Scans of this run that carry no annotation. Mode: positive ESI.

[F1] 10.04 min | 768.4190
strong (>30%): 768.428
weak (<5%): 175.101 181.048 225.170 272.171 371.181 372.359 421.259 421.288 451.308 592.405 594.843 614.292 626.352 638.337 652.022 653.010 664.810 720.407 723.386 724.450 745.340

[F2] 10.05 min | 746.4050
strong (>30%): 227.202 746.412
medium (5-30%): 729.499
weak (<5%): 133.086 228.195 228.206 265.176 271.223 359.286 389.139 482.760

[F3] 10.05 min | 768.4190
strong (>30%): 768.424
medium (5-30%): 407.268 633.371 687.356
weak (<5%): 231.113 265.048 327.219 349.181 371.178 405.261 479.065 570.780 585.194 606.245 664.420 686.239 686.268 696.459 706.411 709.432 722.406 728.294

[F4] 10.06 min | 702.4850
strong (>30%): 227.201
medium (5-30%): 133.089 228.207
weak (<5%): 702.491

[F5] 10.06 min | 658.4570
strong (>30%): 227.202
medium (5-30%): 228.206
weak (<5%): 133.093 177.116

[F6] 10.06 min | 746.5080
strong (>30%): 227.201
medium (5-30%): 133.088 228.206 359.285
weak (<5%): 729.503

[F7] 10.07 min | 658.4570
strong (>30%): 227.202
medium (5-30%): 228.205 457.287 641.462 658.466
weak (<5%): 89.060 133.085 133.092 177.117

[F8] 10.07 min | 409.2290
strong (>30%): 127.119 135.047 142.937 142.949 226.189 295.026 327.183 369.171 369.248 373.220
medium (5-30%): 95.088 100.034 112.114 261.014 281.210 310.090 318.153 325.146 351.152 368.219 369.126 392.332

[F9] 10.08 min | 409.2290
strong (>30%): 131.085 139.080 226.181 237.011 369.165 369.181 369.233
medium (5-30%): 69.032 191.146 218.150 228.213 259.145 261.164 281.178 294.106 307.171 309.039 310.340 352.151 353.151 370.284 392.205

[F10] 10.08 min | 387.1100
strong (>30%): 119.087
medium (5-30%): 91.056 221.149 268.302 268.309 369.185
weak (<5%): 97.040 113.064 157.122 178.102 192.110 219.174 231.069 262.216 287.082 291.145 297.253 304.922 340.329 342.274 347.269 365.147

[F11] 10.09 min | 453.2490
strong (>30%): 371.163
medium (5-30%): 372.165
weak (<5%): 372.177

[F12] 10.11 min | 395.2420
strong (>30%): 203.081 259.153
medium (5-30%): 81.073 85.105 93.067 153.080 191.080 191.090 204.086 245.130 256.129 259.137 259.180 260.149 261.180 271.150 272.154 313.265 327.211 355.164 355.191 377.310

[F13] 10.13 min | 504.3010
strong (>30%): 324.321 381.115 381.133 383.121 424.147
medium (5-30%): 149.034 218.062 299.043 321.156 321.190 325.045 331.172 335.202 363.209 381.177 381.204 382.137 390.144 422.135 423.139 459.254 465.135

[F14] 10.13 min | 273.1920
strong (>30%): 62.992 126.002 127.037 156.094 157.106 165.029 213.167 215.158 215.188 216.101 217.107 225.877 244.116 259.123 259.135
medium (5-30%): 83.086 97.101 228.189 231.143 244.087 256.266 258.123

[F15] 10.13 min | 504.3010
strong (>30%): 324.327 381.127 383.122
medium (5-30%): 164.159 218.056 218.066 259.093 299.037 311.028 349.193 349.205 357.256 367.331 376.135 382.115 382.132 413.240 423.123 424.139 424.155 461.314 463.245

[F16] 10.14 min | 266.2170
strong (>30%): 98.986
medium (5-30%): 69.067 72.082 79.062 105.077 122.035 123.113 123.123 150.021 159.098 180.141 182.106 185.072 208.105 210.195 222.130 223.105 223.132 223.180 250.124 251.073 252.083

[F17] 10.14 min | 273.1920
strong (>30%): 83.082 95.086 133.112 135.878 137.962 148.085 149.055 153.031 160.074 161.136 186.030 197.106 204.135 218.159 226.865 232.085 239.021 256.103 257.115 259.125 259.136
medium (5-30%): 192.133

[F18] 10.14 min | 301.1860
strong (>30%): 133.101
medium (5-30%): 91.053 105.066 109.098 109.105 117.072 131.084 134.113 143.081 143.091 147.115 159.119 160.118 171.119 173.131 173.140 174.097 185.134 186.047 199.153 255.218 284.240

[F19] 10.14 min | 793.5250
strong (>30%): 793.530
weak (<5%): 117.104 251.164 340.143 371.161 371.177 372.168 443.209 461.265 468.232 479.219 487.194 523.158 564.647 566.355 597.631 696.682 713.309 713.324 735.319 747.159 752.356

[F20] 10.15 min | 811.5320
strong (>30%): 811.539
medium (5-30%): 731.304
weak (<5%): 161.016 275.073 383.182 395.217 413.413 485.147 534.760 552.113 678.900 679.229 693.079 700.673 708.325 725.211 747.322 748.296 770.299 785.383 794.503 796.313

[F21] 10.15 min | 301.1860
strong (>30%): 109.101 131.087 133.099 133.109 173.135
medium (5-30%): 95.083 105.066 109.035 109.109 129.069 143.087 147.113 157.102 159.115 167.084 171.074 173.144 185.138 200.035 213.128 219.163 272.235

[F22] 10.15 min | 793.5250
strong (>30%): 793.532
weak (<5%): 97.062 172.091 207.146 217.157 248.218 328.162 356.130 367.137 407.204 457.144 515.970 548.394 603.328 635.180 685.317 710.926 711.443 712.391 771.866 775.474 775.566

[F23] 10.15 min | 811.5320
strong (>30%): 811.534
weak (<5%): 159.121 177.120 233.096 328.188 454.776 463.302 482.200 488.314 508.992 592.216 592.711 648.809 686.354 710.666 729.299 731.350 734.214 735.265 775.337 795.522 796.211

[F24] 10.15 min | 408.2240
strong (>30%): 310.275 310.289
medium (5-30%): 140.988 142.089 228.266 228.281 242.251 281.198 297.083 311.285 311.296 321.238 322.209 326.161 326.346 331.176 350.688 367.089 367.186 367.222 367.258 408.223

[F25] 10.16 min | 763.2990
strong (>30%): 763.307
weak (<5%): 281.101 367.131 367.143 385.155 415.213 471.185 539.200 539.225 625.257 625.748 634.241 634.266 634.784 668.261 668.788 669.278 677.269 677.777 720.304 720.786 729.308

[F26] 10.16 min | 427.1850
strong (>30%): 315.085 346.252
medium (5-30%): 133.037 148.072 155.092 163.081 167.068 197.097 211.156 250.083 261.168 262.175 273.197 285.136 305.115 314.091 316.087 341.214 342.719 383.244 387.164 388.142

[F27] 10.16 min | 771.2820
strong (>30%): 115.074 133.095 297.069 313.101 357.130 392.409 423.286 450.746 490.305 579.166 588.096 604.797 612.200 649.372 653.498 655.514 679.894 697.269 728.977 731.381 734.445 737.523

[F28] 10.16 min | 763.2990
strong (>30%): 763.306
weak (<5%): 281.102 367.142 385.150 453.172 471.190 539.217 625.244 634.251 634.752 668.248 668.269 668.768 677.258 677.287 677.775 711.278 711.802 720.283 720.800

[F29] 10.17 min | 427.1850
strong (>30%): 167.062 315.076 315.087 316.092 346.263 346.276
medium (5-30%): 96.082 148.128 165.158 167.070 167.076 219.109 227.190 261.158 289.166 322.222 325.152 335.174 343.222 354.174 375.296 387.199

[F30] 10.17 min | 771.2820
strong (>30%): 771.293
medium (5-30%): 118.095 281.097
weak (<5%): 156.078 335.026 383.104 453.171 470.186 516.270 551.206 573.193 575.051 599.716 642.236 642.741 662.234 688.978 695.092 726.304 731.446 751.823 752.480

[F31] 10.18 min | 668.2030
strong (>30%): 346.309 346.320 432.218 556.254
medium (5-30%): 109.064 109.100 174.987 268.302 327.176 344.308 345.314 371.170 428.197 504.313 541.160 545.960 554.255 557.264 572.265 618.895 623.411 650.360

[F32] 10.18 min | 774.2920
strong (>30%): 774.298
medium (5-30%): 155.066 281.115 389.124 475.151 644.289 644.429 645.265 645.733 647.254 647.299 731.285 731.783
weak (<5%): 265.114 561.179 660.238 703.328 712.300 732.256 732.290 733.356 765.267

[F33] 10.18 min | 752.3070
strong (>30%): 69.041 150.100 155.069 155.075 371.163 453.158 512.408 557.207 579.339 602.715 747.098
medium (5-30%): 69.030 87.048 303.145 328.201 355.177 420.147 519.978 689.035 708.346 711.414 722.236

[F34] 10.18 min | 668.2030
strong (>30%): 183.180 278.147 344.305 344.320 346.305 422.221 440.101 441.327 444.767 503.435 509.184 556.267 591.817 610.364 637.871 639.810 644.887 645.769 646.744 650.364 650.415 650.474

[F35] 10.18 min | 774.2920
strong (>30%): 774.296
medium (5-30%): 281.103 303.092 389.118 515.219 561.177 561.195 562.202 602.238 645.751 729.294 731.274 731.783 744.182
weak (<5%): 303.074 345.176 579.652 626.346 646.244 646.764 647.234 688.270

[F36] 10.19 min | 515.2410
strong (>30%): 100.115 191.088 192.081 297.166 301.149 363.121 378.389 387.242 404.317 419.309 446.242 448.009 479.311 487.541 497.316
medium (5-30%): 101.064 107.072 208.873 238.126 238.249 330.179 342.161

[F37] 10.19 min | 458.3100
strong (>30%): 339.326
medium (5-30%): 123.082 165.098 247.203 307.168 340.325 340.341
weak (<5%): 113.058 121.065 121.074 227.137 279.184 295.119 312.300 315.179 349.191 367.211 415.381 416.231 440.309

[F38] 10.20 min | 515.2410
strong (>30%): 117.111 131.072 177.093 190.081 220.965 228.071 235.098 262.011 297.170 341.193 342.732 347.210 393.255 403.101 413.310 445.236 447.235 475.802 480.278 488.188 506.275 513.370

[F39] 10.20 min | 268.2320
strong (>30%): 60.046 95.088 116.110 123.126 163.158 170.103 186.185 186.199 197.081 227.116 227.157
medium (5-30%): 115.056 124.029 171.070 171.077 199.062 213.120 213.130 213.146 235.058 237.164 239.140

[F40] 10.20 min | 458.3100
strong (>30%): 339.326
medium (5-30%): 89.057 121.064 121.072 133.085 247.205 307.169 315.184 340.337
weak (<5%): 209.121 219.174 286.195 305.149 316.193 339.210 340.319 376.190 377.314 441.395

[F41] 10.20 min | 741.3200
strong (>30%): 70.035 207.066 209.183 237.092 387.258 412.253 422.228 431.192 469.296 500.212 534.308 537.140 580.343 606.819 619.152 630.408 640.354 655.389 659.341 717.332 724.389 725.320

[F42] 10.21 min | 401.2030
strong (>30%): 81.073 134.982 153.058 161.083 175.045 181.073 201.132 204.098 232.169 253.064 258.228 288.149 300.067 302.107 330.237 340.238 360.151 361.201 365.249
medium (5-30%): 164.051 337.211 359.277

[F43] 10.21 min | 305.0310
strong (>30%): 79.054 83.064 91.049 123.121 128.062 133.101 153.969 161.134 165.082 191.135 194.096 216.069 221.067 224.112 230.206 234.053 247.071 247.173 277.100 277.180 287.237 288.188

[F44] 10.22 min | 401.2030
strong (>30%): 97.073 109.102 165.177 200.119 217.120 218.083 225.179 237.157 243.187 282.191 284.140 357.245 401.203
medium (5-30%): 105.066 123.119 127.081 220.111 251.084 302.206 345.161 356.317 360.247

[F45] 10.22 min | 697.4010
strong (>30%): 169.168 209.123 219.126 290.162 343.972 387.964 399.303 413.127 414.122 441.249 464.096 467.217 478.940 568.818 628.794 659.044 676.421 679.382
medium (5-30%): 119.089 255.168 382.004 532.384

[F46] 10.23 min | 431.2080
strong (>30%): 93.079 108.089 222.098 357.134 371.163 390.242 391.211 413.245
medium (5-30%): 91.055 97.064 176.038 194.136 214.122 240.137 285.151 293.074 360.074 372.013 373.274 378.180 386.373 427.658

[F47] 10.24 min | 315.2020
strong (>30%): 81.074 103.055 121.099 123.043 134.057 137.098 150.139 151.075 152.035 164.107 180.107 190.120 192.995 193.124 199.146 207.130 227.188 227.928 230.193 272.227 284.138 298.159

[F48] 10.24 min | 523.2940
strong (>30%): 104.114 127.082 141.167 184.071 249.105 256.106 267.103 306.103 317.167 333.159 415.266 421.301 423.261 443.254 461.306 482.350 483.187 485.344 515.290
medium (5-30%): 349.155 396.141 506.278

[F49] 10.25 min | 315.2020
strong (>30%): 81.071 83.092 112.125 120.089 121.065 140.026 141.148 145.103 149.098 170.030 176.104 185.103 191.128 221.158 241.091 256.123 271.113 287.148 298.197 301.086 315.199
medium (5-30%): 186.040

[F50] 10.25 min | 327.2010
strong (>30%): 105.063 105.070 141.089 147.115 152.067 166.942 172.137 180.869 201.139 215.026 215.161 217.885 221.147 239.107 239.180 255.160 275.203 281.049 286.224 296.146 310.152 311.101

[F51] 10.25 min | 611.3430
strong (>30%): 99.081 169.088 218.189 221.147 230.007 247.064 264.187 342.239 367.299 390.170 418.212 424.252 455.261 457.240 459.195 479.838 487.242 512.114 551.232 580.363 602.396 602.467

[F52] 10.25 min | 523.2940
strong (>30%): 85.071 100.113 117.089 129.099 184.075 193.126 351.197 371.161 373.656 397.246 400.246 426.032 442.805 464.821 467.202 482.256 483.190 483.304 506.828
medium (5-30%): 179.070 252.198 443.251

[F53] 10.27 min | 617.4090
strong (>30%): 89.060 90.064 121.070 121.076 133.086 165.090 177.112 247.213 291.231 291.244 617.415
medium (5-30%): 71.090 87.044 133.096 193.119 327.126 333.244 365.195 371.177 542.329 542.843 570.817

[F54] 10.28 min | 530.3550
strong (>30%): 207.069 221.146 366.142 366.159 489.330
medium (5-30%): 89.055 133.089 187.031 210.083 283.272 316.198 365.151 367.139 367.154 439.297 465.192 473.341 489.210 489.313 491.225 512.506 513.307

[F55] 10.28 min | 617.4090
strong (>30%): 89.060 133.086 177.112 291.234 617.417
medium (5-30%): 89.055 121.063 121.073 123.080 127.156 147.083 165.088 176.032 209.114 235.138 247.202 248.217 279.161 292.251 414.311 490.735 590.393

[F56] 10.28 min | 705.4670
strong (>30%): 89.063 133.085 291.230 371.174
medium (5-30%): 87.045 121.063 127.153 165.099 177.117 209.115 221.136 247.203 271.158 291.247 292.242 317.249 421.247 429.243 557.368 565.330 661.486 705.463

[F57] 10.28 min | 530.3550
strong (>30%): 365.143 365.161 366.154 367.145 371.172
medium (5-30%): 121.065 138.063 147.109 173.113 179.056 228.069 287.140 297.219 337.158 367.168 443.288 489.224 489.328 490.231 490.265 492.352 530.358

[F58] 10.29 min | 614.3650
strong (>30%): 441.267 467.293
medium (5-30%): 147.047 166.090 177.113 232.117 271.267 371.169 377.220 401.918 408.210 441.754 441.779 445.169 469.682 532.419 533.368 540.304 559.367 568.328 579.484 597.138

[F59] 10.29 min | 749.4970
strong (>30%): 89.060 133.086 247.201 291.234 749.491
medium (5-30%): 165.100 171.109 177.113 212.137 221.138 235.135 261.100 273.217 273.232 335.250 368.219 423.230 425.107 491.201 508.304 623.266 693.019

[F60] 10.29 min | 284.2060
strong (>30%): 77.016 95.097 109.102 123.118 142.080 185.119 198.140 201.114 202.962 212.107 212.141 237.150 243.160 243.256 266.191
medium (5-30%): 81.070 83.092 101.047 224.145 230.148 240.093 270.129

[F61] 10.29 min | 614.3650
strong (>30%): 239.106 371.171 378.231 441.265 467.298
medium (5-30%): 210.111 254.151 295.165 305.181 323.245 338.753 377.216 438.801 441.758 467.285 467.317 556.864 568.331 573.248 573.331 584.839 597.297

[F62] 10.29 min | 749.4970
strong (>30%): 89.058 133.085 133.092 177.121 289.261 291.234 749.497
medium (5-30%): 87.043 132.082 193.123 209.125 211.138 231.068 247.202 247.214 336.268 529.321 530.400 590.318 661.461 668.956 683.430

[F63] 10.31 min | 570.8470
strong (>30%): 127.078 133.080 133.087 144.072 165.131 166.097 291.242 371.168 423.261 423.280 526.271
medium (5-30%): 185.093 220.114 247.222 371.158 396.364 403.174 449.103 451.243 537.310 559.651 562.328

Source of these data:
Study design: Root exudates of about 19 cover crop species were profiled by untapped LC-MS/MS in data-dependent acquisition mode. Each species has about three replicates, alongside pooled QC and blank samples. The design supports comparing exudate profiles between species.
Preparation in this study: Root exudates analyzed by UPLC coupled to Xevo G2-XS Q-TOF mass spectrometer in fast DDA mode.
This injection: run type: pooled QC
Study: CoverCrop RootExudates LCMS/MS DDA
MassIVE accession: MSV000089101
